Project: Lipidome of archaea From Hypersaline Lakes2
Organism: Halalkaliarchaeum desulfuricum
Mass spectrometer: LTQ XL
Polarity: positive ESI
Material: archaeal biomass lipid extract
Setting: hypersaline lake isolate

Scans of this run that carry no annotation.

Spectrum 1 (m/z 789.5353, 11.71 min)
strong (>30%): 671.5022 771.4802 543.4047 443.4117 457.4122
medium (5-30%): 772.6206 315.3633 672.5596 770.8770 561.4288 685.5117 544.4796 689.5411
weak (<5%): 444.5102 347.3414 458.4392 229.1928 439.2939 653.4611

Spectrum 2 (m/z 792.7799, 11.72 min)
strong (>30%): 407.4947 406.3727
medium (5-30%): 408.4854 772.6993 672.4228 757.4407 773.7744 775.4776 790.5432 458.4088
weak (<5%): 655.4770 671.2467 276.2708 544.5982 774.7432 741.6793 654.6796 326.9246 431.2748 740.7743 673.4247 448.1782 241.0739 758.3965 783.2703 517.2512 603.4752 457.3954

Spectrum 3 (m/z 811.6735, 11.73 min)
strong (>30%): 809.6644 793.5934 792.5324 779.4886 794.6514
medium (5-30%): 675.4897 780.7105 735.6335 719.8291 703.5936 721.5291 795.6874 705.8215 791.8173 781.7434 777.7065 427.2911 722.6976 537.6746 676.6408 775.6368 720.6531 782.6464 704.7076 773.5315 425.2878 538.5569 736.7720

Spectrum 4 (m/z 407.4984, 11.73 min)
strong (>30%): 360.4150
weak (<5%): 362.4218

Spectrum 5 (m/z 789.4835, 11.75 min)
strong (>30%): 671.4638 771.5657 457.4050 543.5106 443.3323
medium (5-30%): 772.5883 672.5715 315.2847 561.3975 689.3768 544.5341
weak (<5%): 458.4379 685.4453 444.4515 439.3496 653.4213

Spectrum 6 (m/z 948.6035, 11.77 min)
strong (>30%): 931.5564 932.5149
medium (5-30%): 913.5174 914.6296 930.9111 929.7510
weak (<5%): 685.4446 946.6477 813.6469 945.9016 803.4876

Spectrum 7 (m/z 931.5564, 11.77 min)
strong (>30%): 913.5656
medium (5-30%): 914.6284 685.5668 803.5008 813.5087
weak (<5%): 457.4937 575.5631 585.4466 475.3641 895.5164 911.6566 686.5873 703.5187

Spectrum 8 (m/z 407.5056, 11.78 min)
strong (>30%): 360.4373

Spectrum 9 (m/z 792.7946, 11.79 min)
strong (>30%): 407.3900 406.4648
medium (5-30%): 408.4004 757.6573 773.4915 772.5853 774.7139 775.6181 672.4911 740.7914 654.9175
weak (<5%): 345.1226 276.1511 671.4410 790.6266 758.5770 673.6661 776.5663 756.9533 544.5204 259.2195 368.3573 517.2233 409.2979 543.6143 326.9504 431.3620 689.1480

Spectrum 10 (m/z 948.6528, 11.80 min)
strong (>30%): 931.6074 932.4809
medium (5-30%): 913.5673 930.9683 914.6557
weak (<5%): 929.5547 912.9241 685.4318 803.4709 813.6088 475.4019 565.4991 811.6326 946.7584

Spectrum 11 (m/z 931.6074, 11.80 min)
strong (>30%): 913.5645
medium (5-30%): 914.6995 685.5130 803.5607 813.4977 457.5277
weak (<5%): 575.5327 703.5304 686.5811 475.4326 585.3909 911.5982

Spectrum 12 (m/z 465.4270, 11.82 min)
strong (>30%): 283.2803 271.2024
medium (5-30%): 177.1319 315.2801 284.2702 377.4322 421.4271 265.2963 272.3184 221.2487 227.2414
weak (<5%): 316.2614 239.2329 422.3751 447.3193 445.4544 161.1697 111.1203

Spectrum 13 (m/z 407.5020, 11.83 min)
strong (>30%): 360.3581
medium (5-30%): 361.3775
weak (<5%): 362.4296

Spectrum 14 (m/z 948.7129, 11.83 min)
strong (>30%): 931.4185 932.5822
medium (5-30%): 913.5875 914.6335 929.8806
weak (<5%): 685.6021 929.1108 813.7980

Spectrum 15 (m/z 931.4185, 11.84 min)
strong (>30%): 913.5000
medium (5-30%): 914.6951 685.4849 813.5102 803.5737 457.3242
weak (<5%): 575.5848 686.6003 911.5610

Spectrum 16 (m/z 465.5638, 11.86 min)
strong (>30%): 283.2075 271.2518 133.0833 177.0945
medium (5-30%): 315.2136 377.4319 447.4487 265.2112 284.3564 421.4918 463.3508 221.1729 445.4837 457.4906 449.4539
weak (<5%): 446.3707 195.2414 448.4113 422.4602 316.2093 227.2111 405.3122 183.0827 378.3752 407.4419 403.4492 125.1090 404.6566

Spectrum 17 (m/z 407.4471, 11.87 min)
strong (>30%): 405.3607 389.3193
medium (5-30%): 359.4426 388.3732 387.2953 391.3145 398.2876 321.3057 348.3464 345.3682 390.3171 307.3521 291.2603 329.1581 323.0679 239.0447 261.2840 187.0888 319.9572 347.3042 280.3318 288.0638 253.0640 254.2780 133.1612 231.2056 202.1911 193.0873

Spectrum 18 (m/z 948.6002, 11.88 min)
strong (>30%): 931.5042 932.6002
medium (5-30%): 913.6349 930.7891 914.7073 929.6464
weak (<5%): 685.4863 813.2140 811.7214 912.7554

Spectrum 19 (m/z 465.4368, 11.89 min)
strong (>30%): 283.3154 271.2485 133.1638 177.1779
medium (5-30%): 315.2606 284.1584 377.3859 421.5002 265.2048 221.1781 272.2154
weak (<5%): 239.2299 447.3338 227.2556 316.3090 195.1843 359.2584 422.3293 178.1078 445.3100

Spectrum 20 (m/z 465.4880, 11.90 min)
strong (>30%): 283.2776 271.2726 177.1817 133.1337
medium (5-30%): 315.3547 463.3963 284.2398 377.4495 421.4132 221.1183 265.1190 272.2782 457.4098 447.2625 316.3374
weak (<5%): 405.3264 195.1956 448.3659 227.2724 449.3756 446.3018 403.2419 134.1793 407.3772 422.3609 378.4277 161.1334 333.2447

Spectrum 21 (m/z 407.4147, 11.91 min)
strong (>30%): 360.3813
medium (5-30%): 361.3991
weak (<5%): 362.4218

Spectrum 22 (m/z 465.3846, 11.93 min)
strong (>30%): 283.2326 271.3022 133.1130
medium (5-30%): 177.1907 315.2565 463.3278 421.4879 447.3582 377.4254 265.1774 221.1829 284.3328 457.2383 445.3518 316.2762
weak (<5%): 405.4161 448.3822 227.0977 446.3180 449.5362 406.3453 403.4958 113.1529 359.1845 178.1868 419.4249 134.1296

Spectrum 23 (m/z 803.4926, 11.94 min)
strong (>30%): 685.5189 457.4164
medium (5-30%): 575.4435 686.5247 785.4623 667.5716 347.3536 703.4308 458.4247 576.4202 439.3565
weak (<5%): 475.3866 557.4673

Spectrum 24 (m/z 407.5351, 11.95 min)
strong (>30%): 360.4020

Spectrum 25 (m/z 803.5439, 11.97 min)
strong (>30%): 685.5308 457.3597
medium (5-30%): 575.4433 686.5481 785.3372 703.4633 347.4185 458.5288 557.5275 439.3244 667.4303
weak (<5%): 585.3082 786.4604 475.3460

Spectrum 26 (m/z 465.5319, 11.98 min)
strong (>30%): 283.1735 271.2293 133.1157 177.1311
medium (5-30%): 315.2094 447.2368 463.3300 284.2576 421.4297 221.1725 445.2678 265.2192 405.2998 449.3905 457.4176 272.2616
weak (<5%): 448.5089 227.1240 359.2902 183.1128 403.3623 316.2654 407.2834 134.1261 251.1844 263.0364 458.5130 434.2658

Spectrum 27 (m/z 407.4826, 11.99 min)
strong (>30%): 360.3942

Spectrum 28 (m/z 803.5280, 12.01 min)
strong (>30%): 685.5409 457.4100
medium (5-30%): 686.5620 575.4887 785.4422 458.4517 347.3389 667.4638 439.3842 703.4195
weak (<5%): 557.5288 229.2537 576.4868 475.3336 585.4828

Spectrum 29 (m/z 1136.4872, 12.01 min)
strong (>30%): 498.8881 670.9495 584.9921 326.7731 756.9122 843.1437 412.8528 603.2008 431.1064 517.1757 1099.7708 928.9512 689.1882
medium (5-30%): 240.9423 345.2327 1117.5089 672.0994 775.4288 758.0474 586.0219 584.3378 1119.6350 1100.8436 1133.7766 843.9687 1118.6437 930.0099 327.9409

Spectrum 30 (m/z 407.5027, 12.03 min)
strong (>30%): 360.3595
medium (5-30%): 361.3704

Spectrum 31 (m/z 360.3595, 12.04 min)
strong (>30%): 291.6795
medium (5-30%): 177.4027 277.2930 133.3743

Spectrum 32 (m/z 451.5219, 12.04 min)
strong (>30%): 283.1915 257.2807 133.0739 177.1579 301.1563
medium (5-30%): 407.4305 363.3595 221.1992 265.1889 284.3566 433.3082 258.2717 449.3893 213.1328 434.4107 432.3218
weak (<5%): 360.4197 302.2347 435.4165 364.3682 111.1351 239.2354 195.1753 386.3088 169.2153 178.1805 113.0891 344.7061

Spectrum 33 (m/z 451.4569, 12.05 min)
strong (>30%): 283.2001 133.0706 257.2042 177.0959
medium (5-30%): 301.2229 363.3932 407.3862 284.3200 221.1541 265.3029 258.2956
weak (<5%): 302.1096 195.2517 213.2037 134.1772 111.0643 408.4424 364.4038 433.2795

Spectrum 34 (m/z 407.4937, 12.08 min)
strong (>30%): 360.3721
medium (5-30%): 361.4258

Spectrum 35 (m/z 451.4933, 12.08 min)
strong (>30%): 283.2962 257.2888 133.1327 177.2260
medium (5-30%): 301.1646 363.3852 284.3564 221.1721 407.4528 258.3002 265.2768 449.4071
weak (<5%): 213.2322 434.4034 433.4695 227.2001 239.2296 364.4145 195.2523 169.2139 408.4472 404.2301 345.0930 435.3683 178.2239

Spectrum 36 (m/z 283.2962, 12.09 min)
strong (>30%): 177.1404 133.1234
medium (5-30%): 195.0692 239.1993 265.1962 134.0975 178.1559
weak (<5%): 221.2433 224.0486 266.2778 240.2835

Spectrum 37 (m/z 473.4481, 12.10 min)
strong (>30%): 454.3681 406.4870 455.4005 209.2228 426.4201 471.5666 453.3315 334.3721 338.3774
medium (5-30%): 456.4203 457.4958 425.7182 384.2243 427.3696 163.1091 462.8502 437.4701 207.1451 439.5132 418.7141 227.0704 317.2747 438.6756 327.2758 417.3954 428.3025 336.3618 191.2242

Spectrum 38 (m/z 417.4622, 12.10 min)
strong (>30%): 399.2804 397.4021 415.3344 401.3517 400.3461 383.3468 398.4163 357.2888
medium (5-30%): 331.2932 360.4419 407.0359 251.2367 341.2286 211.2276 379.3558 381.1850 227.1845 336.2945 245.1905 358.3272 342.1188 356.2445 287.3019 183.0876 243.0667 355.1954 283.2508 225.1525

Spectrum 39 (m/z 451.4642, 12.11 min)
strong (>30%): 283.1755 257.1871 133.1695 177.1582
medium (5-30%): 301.2040 407.4475 363.3928 284.2512 221.1814 265.2134 213.1825 449.3879 433.2937
weak (<5%): 195.2265 302.2251 178.1315 239.1993 360.3871 161.1767 435.4879 386.3340 404.3659

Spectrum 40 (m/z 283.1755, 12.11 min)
strong (>30%): 177.1150 133.0766
medium (5-30%): 178.0363 134.1772

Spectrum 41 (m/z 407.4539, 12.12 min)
strong (>30%): 360.4265
medium (5-30%): 361.4370
weak (<5%): 362.4049

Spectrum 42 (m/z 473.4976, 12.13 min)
strong (>30%): 454.5021 455.4236 406.4382 453.4962 209.1685 471.3627 456.3740 426.2861 334.4132
medium (5-30%): 457.3364 437.3434 427.4885 441.6924 438.5129 412.4172 439.3721 436.5344 425.3858 399.3398 335.3530 380.2039 405.1511 444.4599 450.8891 414.9225 435.4323 299.0368 351.9755

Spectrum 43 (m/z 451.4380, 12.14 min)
strong (>30%): 283.2303 257.1626 133.1718 177.1662
medium (5-30%): 301.2226 363.3874 284.2031 407.3570 221.2449 265.2510 258.3200 302.2834 213.1493
weak (<5%): 178.1683 195.1653 239.3017 169.1916 113.0893

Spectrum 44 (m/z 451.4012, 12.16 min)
strong (>30%): 283.2301 257.2357 133.1086 177.2251
medium (5-30%): 301.2516 363.3162 284.3103 407.3772 265.0850 221.1853 213.1516 302.3566
weak (<5%): 239.1528 195.2458 161.1088 408.4345 169.1560 227.2815

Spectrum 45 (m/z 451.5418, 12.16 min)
strong (>30%): 283.2582 257.3011 177.1590
medium (5-30%): 301.2316 284.3187 363.2711 407.4087 221.1909 265.2208 258.2788 213.1009
weak (<5%): 449.3919 302.2668 227.2188 195.1312 161.1927 364.3999 408.4130 239.2169 169.0870 433.3808 345.1845

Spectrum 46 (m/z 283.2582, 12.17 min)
strong (>30%): 133.1493 177.1678
medium (5-30%): 239.1817 265.1688 221.2410
weak (<5%): 134.1516 240.2921

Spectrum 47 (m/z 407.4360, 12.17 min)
strong (>30%): 360.4259
medium (5-30%): 361.4347
weak (<5%): 362.3805

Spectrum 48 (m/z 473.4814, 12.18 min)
strong (>30%): 454.4828 406.4781 455.4840 471.4167 453.3096 209.2672 425.8810
medium (5-30%): 456.4742 426.4902 457.4373 339.3256 441.5234 419.2912 411.2096 384.3031 412.3866 439.2827 227.0579 413.3752 385.4143 269.2259 437.3338 427.3284 436.4947 417.1799 380.2562 331.2744 435.5245

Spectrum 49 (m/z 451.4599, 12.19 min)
strong (>30%): 283.2625 257.2456 177.1061 301.2447
medium (5-30%): 363.3105 265.1839 284.2469 407.3927 221.1427 213.1936 227.2435
weak (<5%): 195.2296 449.3512 97.0937 302.3176 239.1662 178.1291 433.3854 432.5260 111.0914 364.3626 169.2057 408.4261

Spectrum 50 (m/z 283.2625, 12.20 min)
strong (>30%): 133.1151 177.1423
medium (5-30%): 195.1889 239.2694 178.1159 221.2076
weak (<5%): 151.1688

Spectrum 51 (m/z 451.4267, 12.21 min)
strong (>30%): 283.2187 257.2020 133.0858 177.1242
medium (5-30%): 301.1987 363.4236 265.3161 284.3273 221.1922 407.4612 258.2681 302.2373
weak (<5%): 408.4927 161.2044 213.1061 239.2661 99.0472 178.1799
